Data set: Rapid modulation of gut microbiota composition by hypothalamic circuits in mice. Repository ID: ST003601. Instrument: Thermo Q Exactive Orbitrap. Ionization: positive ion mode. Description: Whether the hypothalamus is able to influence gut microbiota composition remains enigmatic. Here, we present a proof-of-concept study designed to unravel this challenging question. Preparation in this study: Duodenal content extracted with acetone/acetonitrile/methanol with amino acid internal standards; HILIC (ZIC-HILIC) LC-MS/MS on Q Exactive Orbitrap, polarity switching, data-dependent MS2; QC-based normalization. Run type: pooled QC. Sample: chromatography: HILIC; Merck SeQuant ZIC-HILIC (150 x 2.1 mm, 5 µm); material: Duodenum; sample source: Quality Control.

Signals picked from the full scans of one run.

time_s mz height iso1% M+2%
164 130.0498 1.1e6 5 13
164 513.2975 3.1e5 24 -
164 152.0541 2.4e5 - -
164 430.2943 2.1e5 21 -
164 438.2691 1.9e5 - -
164 367.1526 1.9e5 - -
164 448.3051 1.7e5 - -
164 282.0826 9.7e4 - -
164 309.0745 9.3e4 - -
164 494.3108 7.5e4 - -
164 360.1759 6.1e4 - -
164 529.3289 5.9e4 - -
164 294.0825 5.9e4 - -
167 331.2045 1.6e6 18 4
167 416.2133 1.3e6 21 -
167 433.2403 4.9e5 - -
167 300.1914 3.2e5 - -
167 316.1862 2.6e5 - -
167 498.3251 2.6e5 35 -
167 245.0950 2.1e5 - -
167 718.5372 2.0e5 41 -
167 746.5687 1.2e5 42 -
167 171.0761 1.2e5 - -
167 335.2114 1.2e5 - -
167 388.2071 1.1e5 - -
167 540.5343 6.2e4 - -
167 488.2706 5.1e4 - -
167 108.0574 4.4e4 - -
171 184.0602 9.6e5 8 -
171 659.3391 7.0e5 - -
171 294.2059 6.6e5 - -
171 162.0483 4.9e5 - -
171 510.3281 4.8e5 24 -
171 162.1144 4.3e5 - -
171 162.0464 3.5e5 - -
171 201.1232 3.3e5 - -
171 627.3677 2.5e5 55 -
171 175.1072 2.1e5 17 -
171 189.1233 2.1e5 - -
171 346.1964 1.6e5 - -
171 518.2816 1.4e5 - -
171 350.1703 1.4e5 - -
171 199.1075 1.2e5 - -
171 308.2213 1.1e5 - -
171 415.2182 1.0e5 - -
171 462.2324 1.0e5 - -
171 696.4278 9.8e4 - -
171 403.1995 8.2e4 - -
171 273.1440 7.8e4 - -
171 106.0525 7.7e4 - -
171 380.1918 6.6e4 - -
171 166.0499 6.0e4 - -
171 171.1126 6.0e4 - -
174 145.0317 1.6e6 - -
174 325.2115 1.6e6 20 -
174 163.0577 1.5e6 - -
174 290.1163 1.4e6 - -
174 661.3546 7.3e5 36 -
174 165.0572 7.0e5 - -
174 88.0392 6.6e5 - -
174 229.1180 5.9e5 14 -
174 163.0552 5.7e5 - -
174 116.0527 5.6e5 - -
174 114.0371 5.4e5 - -
174 165.0618 4.9e5 - -
174 326.1340 4.5e5 - -
174 327.1003 3.9e5 - -
174 122.0269 3.8e5 - -
174 203.1024 2.8e5 - -
174 203.0846 2.3e5 - -
174 99.0262 2.1e5 - -
174 431.2315 2.0e5 - -
174 212.0915 1.4e5 - -
174 378.1678 1.2e5 - -
174 167.0645 1.2e5 - -
174 86.9894 1.1e5 - -
174 167.0717 5.3e4 - -
174 130.1087 5.1e4 - -
174 154.0611 4.0e4 - -
177 482.2931 1.3e6 31 -
177 100.0756 1.1e6 - -
177 102.0912 9.9e5 - -
177 675.3336 6.1e5 38 -
177 371.1917 3.6e5 - -
177 428.2494 3.4e5 23 -
177 67.0418 3.3e5 - -
177 110.0199 2.6e5 - -
177 382.4398 2.1e5 - -
177 182.9849 1.5e5 - -
177 82.0526 7.5e4 - -
177 468.2810 7.1e4 - -
177 81.0252 5.2e4 - -
177 330.1652 4.9e4 - -
181 170.1173 1.0e6 - -
181 233.1128 1.0e6 - -
181 272.1600 7.6e5 11 -
181 84.0574 7.3e5 8 -
181 215.1024 6.6e5 - -
181 210.1485 5.3e5 - -
181 120.0654 5.0e5 - -
